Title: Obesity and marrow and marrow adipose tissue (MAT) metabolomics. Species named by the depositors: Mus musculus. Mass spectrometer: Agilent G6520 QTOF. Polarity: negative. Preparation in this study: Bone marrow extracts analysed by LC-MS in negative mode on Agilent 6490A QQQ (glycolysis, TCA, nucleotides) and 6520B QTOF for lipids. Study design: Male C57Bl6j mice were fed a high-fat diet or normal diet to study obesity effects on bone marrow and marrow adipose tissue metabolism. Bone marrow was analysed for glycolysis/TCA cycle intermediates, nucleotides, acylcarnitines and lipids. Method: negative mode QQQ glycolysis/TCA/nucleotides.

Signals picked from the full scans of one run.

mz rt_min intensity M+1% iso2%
516.287 16.52 1.2e3 - -
276.933 16.52 9.0e2 - -
209.066 16.52 8.7e2 - -
276.053 16.54 1.4e3 - -
270.901 16.54 1.2e3 - -
260.922 16.54 9.3e2 - -
432.266 16.54 8.9e2 - -
261.128 16.54 8.8e2 - -
390.254 16.54 7.9e2 - -
275.113 16.55 1.5e3 - -
329.096 16.55 1.4e3 - -
317.097 16.55 1.2e3 - -
699.357 16.55 1.2e3 - -
248.049 16.55 1.1e3 - -
390.134 16.55 1.0e3 - -
621.326 16.55 8.8e2 52 -
403.190 16.55 8.6e2 - -
753.383 16.55 8.0e2 - -
289.111 16.57 9.1e2 - -
402.999 16.59 1.7e3 - -
431.182 16.59 1.0e3 - -
223.034 16.59 9.6e2 - -
332.137 16.59 9.3e2 - -
401.200 16.59 9.2e2 - -
290.076 16.59 7.7e2 - -
348.877 16.60 1.3e3 - -
329.026 16.60 1.1e3 - -
475.282 16.60 9.9e2 - -
728.157 16.62 1.3e3 37 -
325.175 16.62 8.9e2 - -
518.289 16.62 8.0e2 - -
261.062 16.64 1.2e3 - -
372.137 16.64 8.7e2 - -
214.918 16.64 8.3e2 - -
506.294 16.64 8.0e2 - -
683.344 16.64 7.8e2 - -
156.946 16.65 8.2e2 - -
500.268 16.65 7.8e2 - -
225.047 16.65 7.8e2 - -
474.253 16.67 1.4e3 - -
543.288 16.67 9.6e2 - -
367.067 16.67 8.3e2 - -
346.878 16.69 2.0e3 - -
527.281 16.69 1.2e3 - -
365.891 16.70 1.3e3 - -
664.334 16.70 1.1e3 - -
617.351 16.70 8.5e2 - -
665.336 16.72 9.8e2 - -
132.870 16.72 9.4e2 - -
358.160 16.72 8.8e2 - -
420.229 16.72 8.6e2 - -
511.288 16.72 8.0e2 - -
330.922 16.74 2.0e3 - -
248.046 16.74 1.4e3 - -
485.269 16.74 1.1e3 - -
579.331 16.74 9.8e2 - -
380.909 16.74 9.4e2 - -
263.112 16.74 8.8e2 - -
490.283 16.75 1.8e3 - -
329.089 16.75 1.4e3 - -
389.128 16.75 1.4e3 - -
261.059 16.75 1.1e3 - -
250.982 16.77 1.9e3 - -
337.902 16.77 1.4e3 - -
516.286 16.77 1.2e3 - -
545.300 16.77 8.8e2 - -
272.890 16.77 8.7e2 - -
177.042 16.77 8.3e2 - -
396.868 16.79 2.0e3 - -
514.293 16.79 9.8e2 - -
519.282 16.79 9.1e2 - -
367.887 16.79 8.2e2 - -
491.271 16.80 1.1e3 - -
221.845 16.80 1.0e3 - -
193.056 16.80 7.8e2 - -
697.353 16.82 1.3e3 - -
471.262 16.82 1.3e3 - -
233.103 16.82 1.0e3 - -
460.241 16.82 1.0e3 - -
119.021 16.84 1.1e3 - -
446.240 16.85 1.6e3 - -
191.021 16.85 1.5e3 - -
326.023 16.85 1.3e3 - -
434.300 16.85 1.2e3 - -
289.107 16.85 1.1e3 - -
144.994 16.85 7.7e2 - -
330.929 16.87 2.0e3 - -
275.106 16.87 1.0e3 - -
360.144 16.87 9.7e2 - -
661.378 16.87 9.4e2 - -
541.292 16.87 8.4e2 - -
367.891 16.87 8.0e2 - -
671.338 16.89 1.8e3 - -
261.062 16.89 1.2e3 - -
367.067 16.89 9.2e2 - -
259.923 16.90 1.4e3 - -
260.920 16.90 1.0e3 - -
477.270 16.90 1.0e3 - -
225.072 16.92 1.6e3 - -
233.062 16.92 1.2e3 - -
418.231 16.92 1.2e3 - -
532.319 16.92 1.1e3 - -
390.136 16.92 9.6e2 - -
374.148 16.92 9.1e2 - -
367.887 16.92 8.5e2 - -
585.339 16.92 7.9e2 - -
415.184 16.92 7.9e2 - -
257.928 16.94 1.7e3 - -
474.250 16.94 1.3e3 - -
681.354 16.94 8.1e2 - -
358.155 16.94 7.7e2 - -
331.106 16.95 1.8e3 - -
205.074 16.95 1.6e3 - -
499.280 16.95 1.5e3 - -
531.300 16.95 1.5e3 - -
161.049 16.95 1.3e3 - -
518.287 16.95 1.3e3 - -
270.903 16.95 1.3e3 - -
219.090 16.95 1.2e3 - -
442.870 16.95 1.1e3 - -
399.106 16.95 9.6e2 - -
203.093 16.95 9.5e2 - -
390.255 16.95 8.8e2 - -
459.309 16.95 8.5e2 - -
531.295 16.97 1.4e3 - -
212.931 16.97 1.2e3 - -
447.268 16.97 1.1e3 - -
161.844 16.97 7.8e2 - -
389.123 16.99 1.6e3 - -
341.035 16.99 1.4e3 - -
491.278 16.99 9.8e2 - -
581.356 16.99 9.7e2 - -
161.046 16.99 9.3e2 - -
195.035 16.99 9.0e2 - -
352.859 16.99 7.9e2 - -
289.911 17.00 2.0e3 - -
504.291 17.00 1.8e3 - -
460.235 17.00 1.4e3 - -
491.269 17.00 1.2e3 - -
416.271 17.00 1.1e3 - -
315.039 17.00 8.7e2 - -
261.126 17.00 7.7e2 - -
347.091 17.02 1.9e3 - -
661.374 17.02 1.2e3 - -
325.171 17.02 9.4e2 - -
209.065 17.02 9.3e2 - -
435.286 17.02 8.9e2 - -
332.136 17.02 8.1e2 - -
477.265 17.04 9.9e2 - -
276.934 17.04 9.1e2 - -
401.202 17.04 8.7e2 - -
180.993 17.05 1.8e3 - -
458.225 17.05 1.2e3 - -
189.077 17.05 1.2e3 - -
434.298 17.05 1.0e3 - -
415.179 17.05 8.0e2 - -
335.906 17.07 1.5e3 - -
177.041 17.07 1.4e3 - -
314.908 17.08 1.9e3 - -
673.350 17.08 1.1e3 - -
332.919 17.08 1.1e3 - -
403.192 17.08 9.9e2 - -
546.318 17.08 9.8e2 - -
500.268 17.08 9.3e2 - -
440.876 17.08 8.6e2 - -
275.106 17.08 8.5e2 - -
329.093 17.10 1.4e3 - -
293.893 17.10 1.2e3 - -
390.128 17.10 1.0e3 - -
431.182 17.10 8.9e2 - -
319.095 17.10 7.7e2 - -
530.317 17.12 2.0e3 - -
370.872 17.12 1.7e3 - -
290.906 17.12 1.6e3 - -
313.910 17.12 1.3e3 - -
195.995 17.12 8.6e2 - -
681.361 17.12 8.5e2 - -
290.073 17.12 8.2e2 - -
477.276 17.12 8.0e2 - -
505.281 17.13 1.8e3 - -
299.821 17.13 1.5e3 - -
270.899 17.13 1.2e3 - -
464.271 17.13 9.7e2 - -
173.081 17.15 1.4e3 - -
145.052 17.15 1.4e3 - -
419.223 17.15 1.3e3 - -
408.284 17.15 1.1e3 - -
156.947 17.15 8.4e2 - -
267.038 17.17 1.6e3 - -
586.100 17.17 1.5e3 - -
128.034 17.18 8.9e2 - -
636.360 17.18 8.6e2 - -
474.263 17.18 8.0e2 - -
506.298 17.18 7.7e2 - -
473.275 17.22 1.3e3 - -
278.040 17.27 1.9e3 - -
174.961 17.27 1.6e3 - -
138.993 17.27 1.1e3 - -
74.025 17.28 1.8e3 - -
331.950 17.28 1.6e3 - -
